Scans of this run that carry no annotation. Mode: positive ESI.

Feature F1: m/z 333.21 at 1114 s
MZ: 245.0778 247.2423 251.1980 259.2827 269.2964 271.1080 273.0607 287.0345 287.9679 289.1216 297.1405 301.1490 302.9912 305.1089 315.1078 316.0616
I: 2 2 2 2 3 3 5 20 2 4 9 3 2 5 100 3

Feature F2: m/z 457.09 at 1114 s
MZ: 209.0858 233.2141 247.0001 252.9772 283.0510 301.2365 301.9648 311.2012 329.0740 330.2171 369.2891 392.9946 403.2524 411.0795 412.2105 413.2285 420.0519 421.2437 429.1306 438.1917 439.0450 440.0790
I: 6 4 4 4 12 5 4 25 35 3 7 11 5 25 6 10 4 17 8 16 100 3

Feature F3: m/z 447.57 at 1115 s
MZ: 206.0410 284.2945 293.0515 317.0817 319.1616 373.1733 383.1580 385.0960 387.1308 394.2291 401.1703 402.1497 403.1194 409.3173 411.1995 414.6800 415.2027 417.3178 419.1227 429.1241 430.2552 431.1527
I: 3 3 6 3 6 3 5 6 11 5 9 6 4 3 32 4 4 3 8 100 29 4

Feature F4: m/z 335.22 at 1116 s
MZ: 149.0917 207.1160 213.0262 239.1651 243.1826 247.1232 249.1685 261.2093 273.1516 275.3130 277.2861 281.2314 289.1185 293.1775 299.0770 299.6972 302.9429 307.1757 317.0567
I: 2 2 2 3 2 2 2 4 2 5 3 4 11 4 17 3 2 5 100

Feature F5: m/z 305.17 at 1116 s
MZ: 189.0141 204.9346 217.1237 221.1849 226.8716 231.1229 241.1064 243.0476 245.1980 251.0522 259.1439 260.2527 261.1827 263.0659 269.1803 273.0319 275.1950 277.2751 286.2155 287.0948 288.3401 295.7751
I: 3 3 7 4 4 5 9 6 11 2 20 4 3 6 13 3 5 6 3 100 3 3

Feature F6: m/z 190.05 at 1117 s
MZ: 98.0719 107.9461 120.1025 143.9192 147.9730 148.9512 154.0449 158.0730 162.0053 171.0858 171.9268 173.1031 175.1400
I: 2 3 6 4 16 100 8 2 14 4 33 6 3

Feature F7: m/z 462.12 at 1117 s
MZ: 298.1346 315.2773 316.1930 317.2485 326.9948 333.1901 335.1055 398.1982 399.1190 403.3135 407.0604 415.1569 416.0548 417.0712 418.2930 425.1585 426.0361 426.8400 435.2180 443.1229 444.0258 445.0753
I: 11 8 10 3 3 4 3 3 12 7 7 8 4 18 5 20 8 3 4 100 62 16

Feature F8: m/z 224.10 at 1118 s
MZ: 165.0573 177.0447 177.9633 182.9057 205.1886 206.0763 207.0492
I: 7 27 100 3 4 12 2

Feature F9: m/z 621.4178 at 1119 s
MZ: 371.3108 393.1740 413.2281 434.0021 447.4860 490.4241 493.2311 497.2432 499.0046 505.3881 522.2837 545.2182 558.0595 559.4058 561.4297 563.2883 578.5050 585.1835 603.1149 603.9815 611.9962 621.4225
I: 2 1 1 1 3 2 4 2 3 1 1 1 1 1 1 2 1 3 12 2 1 100

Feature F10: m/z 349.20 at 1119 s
MZ: 191.1559 203.1224 204.0212 212.9869 241.1878 247.1152 249.2188 261.1094 271.0451 275.1452 277.3390 285.2164 287.2435 289.1433 303.1628 305.1627 313.0291 317.0874 321.1397 330.2140 331.0729 332.1001
I: 2 2 4 2 2 2 3 4 4 2 3 6 4 10 13 3 13 5 4 3 100 9

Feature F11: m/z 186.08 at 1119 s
MZ: 80.0511 98.0864 125.9199 126.8924 129.9928 137.8754 141.9852 144.0360 158.0445 168.0048 170.8960
I: 2 4 26 11 4 4 7 30 7 100 5

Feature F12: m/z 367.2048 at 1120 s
MZ: 195.0431 243.1443 271.0314 275.1554 286.2559 303.1932 307.1588 310.6780 321.1882 322.0286 325.0300 331.2398 332.1409 337.1264 338.1973 348.2182 349.0845 350.1321 350.9587 352.1459 353.1708 367.2038
I: 1 1 1 1 1 3 2 1 4 2 1 3 1 1 1 2 18 2 1 13 5 100

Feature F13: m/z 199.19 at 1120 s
MZ: 69.9934 83.0047 84.0277 86.9307 97.0145 98.0987 107.9781 111.0034 114.1279 115.0223 129.0087 139.0751 143.1434 153.0305 156.0666 157.1177 158.0165 162.8832 170.1317 171.0391 181.0554 182.0105
I: 11 7 8 8 11 15 7 11 8 8 8 15 11 15 9 34 12 15 7 35 100 30

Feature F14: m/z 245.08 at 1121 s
MZ: 145.0228 151.0224 156.9914 159.1669 168.1368 171.0836 174.9374 183.0485 184.9965 187.0443 188.9908 199.1637 199.9893 200.9398 203.0094 209.1489 212.2381 213.0344 217.2191 226.0310 227.0303 228.1229
I: 5 7 5 6 7 6 10 4 15 7 9 36 8 11 27 7 4 11 39 8 100 7

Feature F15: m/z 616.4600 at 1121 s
MZ: 233.0930 290.9074 425.2437 430.9792 453.3008 489.3290 511.2603 526.6703 535.0986 544.0416 553.3386 554.3587 563.3558 571.0497 572.2079 573.1782 580.0093 580.7316 581.3456 588.6015 598.3142 599.1050
I: 6 9 7 12 7 8 7 8 6 7 15 6 8 12 21 10 17 7 9 7 31 100

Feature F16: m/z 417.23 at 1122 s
MZ: 271.2973 289.2592 305.2251 312.9168 315.0673 335.1462 337.1931 339.1997 357.0461 358.0385 359.1335 363.1535 371.1308 372.1741 373.2074 381.1816 388.7909 398.3134 399.0058 400.1617 402.0167 402.8481
I: 5 9 3 4 4 4 3 7 9 3 6 5 14 6 6 24 5 8 100 3 4 4

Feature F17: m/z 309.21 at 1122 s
MZ: 159.1862 198.8913 223.1252 231.0726 241.0657 244.9425 249.0822 253.2865 255.0265 259.1150 261.1870 263.1526 265.1941 265.9823 267.0572 273.0573 279.1624 281.0393 290.2592 291.0958 291.9402 297.0114
I: 2 3 2 4 4 5 8 5 3 3 3 25 6 2 4 15 4 7 5 100 3 2

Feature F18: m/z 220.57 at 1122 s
MZ: 121.9265 125.0363 137.0736 146.1537 159.1207 161.1397 163.0090 164.1688 164.9887 174.1925 174.9467 176.0668 177.1794 178.0340 179.1495 183.9357 189.9875 192.0717 193.0766 201.9662 203.0579 204.0749
I: 20 13 9 8 7 13 7 16 12 28 57 15 28 36 34 14 9 24 36 70 100 44

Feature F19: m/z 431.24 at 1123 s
MZ: 245.3009 303.0624 303.9458 325.1656 351.3019 353.2188 359.1957 367.2133 368.2818 370.0064 371.0064 373.3763 377.1805 385.1990 386.1407 387.0065 395.2248 398.9175 402.9900 412.1863 413.0610 413.9669
I: 3 7 3 3 4 4 3 4 3 4 11 4 3 18 4 3 10 5 9 4 100 4

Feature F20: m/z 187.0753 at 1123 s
MZ: 95.0169 96.9536 104.9740 115.0879 117.0190 119.0567 126.0740 127.0670 127.9798 129.1139 130.9616 139.0451 141.0357 143.0560 144.1299 145.0318 145.9523 151.2000 156.0449 158.1558 159.0439 168.9393
I: 4 6 6 9 3 4 4 13 4 4 72 2 24 10 23 36 18 3 3 7 73 100

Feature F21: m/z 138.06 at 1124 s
MZ: 56.0674 67.9066 69.0070 82.0229 95.1125 95.8949 96.9976 109.1232 110.0173 117.1132 119.9576 120.9946
I: 7 6 11 11 3 100 11 3 25 3 45 33

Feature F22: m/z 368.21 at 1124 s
MZ: 191.1454 305.2189 309.2211 322.1591 323.2780 324.1467 332.2994 333.1644 337.0941 338.1270 339.1912 349.1125 350.1048 351.0876 352.2088 353.2338
I: 4 9 8 11 21 7 11 13 11 5 5 4 65 48 100 38

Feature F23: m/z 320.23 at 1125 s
MZ: 135.0693 136.0733 148.0638 170.2131 182.0947 184.1402 190.1019 195.9588 198.0570 209.1562 210.0220 212.2565 214.0954 224.1753 226.1603 242.1149 256.1104 266.1334 274.1412 284.1914 292.2624 302.1437
I: 6 4 3 3 4 8 3 3 10 3 3 3 4 5 3 6 14 11 6 43 3 100

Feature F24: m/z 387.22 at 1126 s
MZ: 127.9574 142.9919 145.0851 149.0417 157.0219 161.1678 181.1886 189.0168 212.9853 227.1090 246.9244 255.2616 273.1908 305.0901 313.2505 323.2676 325.1727 333.1203 341.2042 351.1443 359.2216 369.1418
I: 3 3 9 4 4 3 3 3 3 8 6 7 13 3 3 5 3 5 13 16 3 100

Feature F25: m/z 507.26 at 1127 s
MZ: 198.2475 241.1056 255.2375 273.1914 345.1463 425.1433 427.2537 429.4270 443.2978 444.1601 445.1031 447.2078 449.2253 453.3617 461.2438 463.1477 471.1470 471.9251 474.9345 488.5966 489.1447 490.1624
I: 5 6 6 5 8 6 6 6 8 8 4 4 5 5 13 12 21 8 6 13 100 15

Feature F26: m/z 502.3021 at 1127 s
MZ: 290.8729 293.3602 322.9951 341.0996 371.3210 374.0499 375.1409 387.1266 403.0965 413.3505 425.0983 428.2423 431.3727 439.1372 440.2602 448.2123 456.2024 457.3533 466.2680 467.1718 484.1722 485.0705
I: 5 6 16 5 6 6 15 6 11 6 5 6 5 21 7 6 13 37 29 36 100 55

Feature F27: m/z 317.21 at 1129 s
MZ: 150.9391 175.1180 197.1706 215.2243 217.0249 238.8863 243.0576 253.1216 255.0341 257.1565 263.1695 271.1809 272.1282 273.1988 275.1950 281.1265 285.2409 288.9474 295.1734 299.1512 300.0842
I: 2 3 3 5 2 2 3 6 5 9 3 19 4 9 7 12 4 7 2 100 7

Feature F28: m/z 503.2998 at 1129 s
MZ: 203.2256 329.2159 331.3672 369.2391 375.1828 387.1946 389.3358 403.1308 405.2209 407.2546 423.1605 441.1380 444.9644 449.1923 457.1490 458.0984 459.2988 467.1622 468.4345 475.1683 485.1594 485.8723
I: 3 5 3 3 8 5 5 3 3 4 4 10 5 5 18 6 9 29 4 3 100 14

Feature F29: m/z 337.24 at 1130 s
MZ: 191.2393 215.1156 221.1815 237.0303 245.1679 257.1701 261.1476 263.1716 265.1101 273.1690 275.1447 276.9843 283.1726 291.0645 293.1051 301.0591 304.8690 309.2052 310.2513 319.0649 320.1903
I: 3 10 3 4 7 4 3 7 3 3 2 5 4 11 3 44 3 5 2 100 6

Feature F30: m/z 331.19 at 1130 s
MZ: 189.0712 191.1489 198.8776 213.2355 229.2576 233.0109 243.2008 253.2216 257.0963 259.1794 267.2868 269.1487 271.0652 273.1942 285.1205 287.2871 289.0877 295.1294 299.3178 303.1940 313.1384
I: 3 4 3 2 3 3 3 3 3 2 5 3 11 3 27 4 2 14 2 10 100

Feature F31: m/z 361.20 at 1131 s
MZ: 163.0980 217.0117 219.1421 233.2702 234.1625 247.9743 249.1789 259.2223 279.2466 281.2479 297.1500 301.1528 311.1172 315.0848 316.0952 317.3799 319.2141 325.0777 333.1855 342.1321 343.0669 344.0680
I: 3 3 3 4 4 3 3 3 3 6 4 5 5 16 4 3 3 16 6 11 100 6

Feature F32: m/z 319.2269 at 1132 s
MZ: 135.0125 157.0950 181.0257 183.0697 189.1789 195.0732 197.0398 199.1199 209.1446 211.1001 213.1043 223.2629 241.2451 255.1470 256.9830 259.2854 261.0575 265.1399 273.0656 283.1605 301.1192 301.8970
I: 5 4 3 5 4 3 9 4 5 3 4 7 7 9 3 3 3 8 11 37 100 4

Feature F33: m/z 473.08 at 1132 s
MZ: 269.1875 277.0503 279.0667 291.1647 296.9688 309.2292 310.2515 315.1282 327.2780 345.1936 390.2233 400.3876 409.3244 410.1214 415.1158 419.0635 427.0358 428.2119 436.5017 437.0923 454.1619 455.1516
I: 6 24 9 11 13 10 4 18 15 9 3 4 7 4 4 4 21 5 5 33 27 100

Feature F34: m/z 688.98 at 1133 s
MZ: 240.1423 335.1690 361.7858 469.3232 544.0619 557.6122 600.4491 605.9609 607.3302 625.3195 626.2899 643.4671 644.1268 644.9572 646.8033 652.2480 653.3905 657.2835 661.0616 670.3055 671.1841 672.3270
I: 10 9 9 11 10 11 14 9 15 17 16 9 21 18 12 12 15 19 10 81 100 11

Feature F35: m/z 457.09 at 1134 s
MZ: 191.1511 208.9967 273.1111 283.2780 293.2191 301.0599 310.9975 329.0923 375.0791 393.0499 395.2222 397.1540 399.2928 410.1608 411.1980 412.7463 413.2464 420.2519 421.1377 429.1264 437.9914 439.0484
I: 4 5 7 13 6 4 26 46 6 8 9 5 4 9 14 3 10 6 26 5 30 100

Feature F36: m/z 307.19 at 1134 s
MZ: 163.0996 179.0433 185.1522 201.0990 203.1428 214.8660 219.0134 225.1412 227.1284 229.2265 231.2055 233.1534 236.9226 243.1764 247.1368 248.8118 261.2645 271.1296 279.0551 285.9276 289.0971 290.1331
I: 4 3 4 5 3 3 9 3 3 3 4 5 4 10 22 4 23 15 7 6 100 4

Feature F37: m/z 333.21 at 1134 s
MZ: 125.0575 163.0527 206.0907 245.0104 251.1259 257.2627 259.0497 269.1882 271.0761 273.1534 277.2069 279.0986 287.1621 288.1232 289.1732 291.0619 297.1400 301.0086 303.0762 305.2400 315.1416 316.1118
I: 2 2 3 3 5 4 3 6 5 12 3 3 21 3 6 3 20 4 4 10 100 4

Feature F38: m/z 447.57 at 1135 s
MZ: 279.0988 301.3679 319.2170 330.9878 341.1230 351.0400 359.3434 365.2005 375.3776 382.9929 385.1747 387.0974 389.4336 394.2365 401.2253 402.0456 403.2750 411.1357 412.2032 419.2857 429.0616 430.2896
I: 2 4 4 2 3 3 3 4 4 6 3 5 3 2 10 4 5 19 3 3 100 21

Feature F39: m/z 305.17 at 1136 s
MZ: 123.0920 147.0867 162.9671 221.0625 223.0625 227.2037 231.1539 241.1772 244.9558 247.0833 259.1665 260.0830 261.1090 263.0690 269.2711 276.8404 286.2007 287.1409
I: 3 3 47 4 3 4 4 4 9 8 21 3 4 6 12 4 3 100

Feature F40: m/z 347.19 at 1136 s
MZ: 198.1078 203.1016 219.1506 245.1605 255.0222 259.1744 269.2222 270.9243 272.9530 283.1746 285.1263 287.0487 288.7752 301.0322 303.1417 305.0468 311.2054 315.2938 319.2973 328.1574 329.1329 330.1884
I: 3 3 4 4 5 5 3 3 4 4 4 11 4 20 8 3 12 4 4 5 100 4

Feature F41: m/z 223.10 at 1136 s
MZ: 95.0118 106.9571 118.9806 135.1782 152.9654 163.0764 164.0489 165.0933 167.1227 177.0029 178.1662 179.2011 181.1731 187.1905 195.0149 204.0578 205.1283 206.0258 208.0789
I: 2 2 3 10 4 14 4 4 3 100 5 3 10 12 10 6 63 9 3

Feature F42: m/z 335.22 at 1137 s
MZ: 173.0997 189.1680 207.0320 227.1314 235.1716 245.1738 247.2525 257.2904 263.2133 271.1899 273.2395 275.2318 277.1930 281.0091 289.1601 290.2971 293.0048 299.1063 307.1051 317.0869 318.2288 326.0150
I: 2 3 2 2 3 4 4 5 3 7 6 7 5 5 11 4 3 19 3 100 3 4

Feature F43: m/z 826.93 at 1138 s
MZ: 314.2465 367.2654 447.2352 514.1439 576.6174 582.9056 681.5816 716.9789 723.7241 762.9548 765.3704 766.9910 773.4043 782.6523 783.4250 790.0648 790.5664 791.4526 799.5090 804.3920 807.9323 809.2371
I: 20 35 13 18 35 19 17 34 12 14 53 18 43 29 16 20 21 12 29 27 21 100

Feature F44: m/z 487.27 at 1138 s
MZ: 175.0574 301.2305 342.3010 349.0824 359.0602 361.0729 387.4120 407.3431 413.3670 423.3359 425.2345 427.1932 429.0551 433.2196 441.0770 441.8918 443.1517 445.7414 451.1320 452.4309 469.0993 470.0438
I: 2 2 2 3 11 2 4 3 4 7 9 4 2 3 20 4 3 3 28 2 100 8

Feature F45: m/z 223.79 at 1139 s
MZ: 121.0518 149.1967 163.0167 164.0250 164.8662 167.0572 176.9471 178.0865 179.0487 180.0023 180.9900 182.0185 182.8496 187.0872 192.9948 194.0581 195.1577 196.0958 205.0340 206.0468 208.2236 209.1338
I: 7 8 11 7 26 8 100 31 8 12 26 9 38 14 9 9 27 12 99 87 7 10

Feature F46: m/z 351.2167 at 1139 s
MZ: 151.0206 199.1488 208.0953 222.9507 231.2392 241.2686 243.1093 261.2867 265.0775 287.1335 288.9873 291.2368 295.1512 305.0865 307.2211 315.0624 319.1579 322.7115 333.1548 334.2624
I: 2 2 2 2 3 2 2 2 2 5 2 4 2 12 4 17 2 4 100 8

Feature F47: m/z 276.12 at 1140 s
MZ: 138.1713 161.1528 162.0565 186.0474 194.0112 204.1447 215.9931 217.0533 219.9938 230.0839 231.2600 232.2307 233.2263 233.9245 240.2194 248.0811 248.9264 252.7566 257.0492 258.0623 259.0412 261.1085
I: 5 5 5 6 7 7 13 5 7 25 15 9 10 9 4 17 6 6 5 100 11 5

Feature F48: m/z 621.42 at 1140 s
MZ: 329.1844 357.3344 362.2970 476.0605 494.1648 539.4420 541.1675 547.1212 557.3098 559.5414 563.3687 564.4733 567.3340 575.2101 576.3170 584.5351 585.3625 586.2894 600.8683 603.1808 604.1658 621.4266
I: 3 3 3 4 4 3 3 3 5 3 3 3 3 6 4 4 11 5 4 50 12 100

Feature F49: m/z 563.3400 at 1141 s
MZ: 331.0892 367.2462 419.1904 420.0959 429.2424 435.2882 462.7831 465.0851 481.3344 483.0482 490.0962 499.1703 500.9788 502.9724 509.2286 516.9658 517.9909 518.9684 527.0438 528.2916 545.1018 545.9941
I: 5 5 70 16 6 8 7 6 9 7 6 8 8 6 9 19 5 13 21 8 100 17

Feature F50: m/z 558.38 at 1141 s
MZ: 171.1617 261.2538 333.3788 420.1762 431.2131 457.1959 472.9020 477.2430 480.0330 482.3073 496.0672 498.0149 512.3071 513.2366 515.3172 522.1293 523.0438 525.0857 527.1799 539.9083 540.4370 541.1568
I: 41 5 3 4 5 9 4 5 3 5 6 6 10 13 16 17 10 3 4 17 44 100

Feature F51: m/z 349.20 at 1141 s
MZ: 200.9767 204.2516 229.2739 247.2575 257.3041 264.9185 267.1395 271.1605 285.1907 289.1424 293.0866 302.1972 303.0699 304.2329 305.2145 306.0133 313.2440 317.2660 321.0143 330.0743 331.1768 332.0367
I: 4 3 3 3 6 4 3 6 6 8 5 4 18 4 4 3 11 7 6 5 100 7

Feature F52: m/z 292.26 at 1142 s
MZ: 161.0704 164.1984 218.1726 219.1343 221.9882 232.2389 233.2445 237.1699 239.1577 242.2856 245.8853 247.2074 247.9143 256.1111 261.0526 263.0064 264.1394 265.1770 274.1825 275.1182 277.1732 290.2295
I: 3 3 10 100 3 6 7 4 3 6 5 6 6 5 4 3 8 6 90 19 8 3

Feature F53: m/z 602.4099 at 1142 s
MZ: 170.9782 349.2046 386.2897 415.1308 455.5451 456.1249 474.3514 475.0901 495.3531 502.3073 507.8560 521.3423 538.7526 539.3973 556.0454 557.3240 559.1379 566.4438 567.0161 574.2019 584.1659 585.1492
I: 17 5 5 10 5 5 7 7 4 4 5 6 11 5 6 9 4 18 7 4 43 100

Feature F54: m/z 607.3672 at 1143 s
MZ: 271.1429 336.7802 410.9354 437.3510 463.3641 464.1228 479.3756 480.3126 490.2499 503.3763 509.2505 519.3925 543.1701 547.0978 551.1082 561.2849 562.1221 571.1154 572.1399 578.7508 589.0998 590.2112
I: 3 7 4 5 100 6 8 5 4 5 5 6 4 8 5 8 9 4 5 6 52 11

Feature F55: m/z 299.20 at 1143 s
MZ: 145.0245 146.9883 171.1695 183.2368 193.0870 197.1471 211.0304 225.2211 234.9517 237.2627 239.1410 241.1606 243.1343 244.9222 253.1324 255.2494 256.1100 257.1582 263.1176 271.0583 281.0684 284.1494
I: 39 4 4 4 3 3 5 10 4 3 13 4 5 4 19 4 3 11 12 6 100 3

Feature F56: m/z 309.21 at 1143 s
MZ: 148.9806 179.0681 206.9692 209.1454 221.0105 227.1721 231.0767 233.1719 236.9339 247.0860 247.8629 249.0106 251.1467 263.1574 265.0521 267.0624 272.8793 274.1069 277.0548 281.1695 291.0896 292.1418
I: 3 3 2 3 3 4 2 4 5 3 4 4 3 13 5 5 17 3 3 7 100 10

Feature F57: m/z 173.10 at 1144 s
MZ: 67.0155 87.8762 94.9013 105.0371 117.1543 126.9424 128.9097 130.8960 131.8935 143.1055 144.9615 154.9686 158.0943 173.1010
I: 5 2 59 2 2 3 8 17 20 22 89 23 4 100

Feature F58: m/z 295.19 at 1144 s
MZ: 167.1571 207.0818 211.0488 216.9388 221.2783 231.1033 233.2397 235.0932 237.0616 249.1261 251.0521 253.0556 259.0841 262.9666 266.9503 276.1825 277.0523 278.1937
I: 3 2 2 3 3 3 2 5 3 22 4 7 18 4 6 2 100 3

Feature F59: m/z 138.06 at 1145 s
MZ: 68.9207 79.9445 82.0575 95.1269 95.8998 96.9826 109.9727 120.0593
I: 5 4 3 9 100 35 44 31

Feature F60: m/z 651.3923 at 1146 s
MZ: 207.0290 419.2999 443.1414 447.3516 457.9105 461.0081 479.3349 505.1949 507.3755 524.2349 569.4929 570.1398 572.3345 587.4187 588.7397 590.2554 607.1835 608.3654 614.9987 632.5220 633.2086 634.2469
I: 9 6 6 6 8 12 6 7 85 6 7 6 10 8 8 15 11 16 23 11 100 16

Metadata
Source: Ircinia campana
Instrument: 7T LTQ FT Ultra, Thermo Fisher Scientific
Setting: near-shore hard bottom reef
Method: reverse phase LC, positive ESI, FT-ICR
Treatment: inhalant reef water
Material: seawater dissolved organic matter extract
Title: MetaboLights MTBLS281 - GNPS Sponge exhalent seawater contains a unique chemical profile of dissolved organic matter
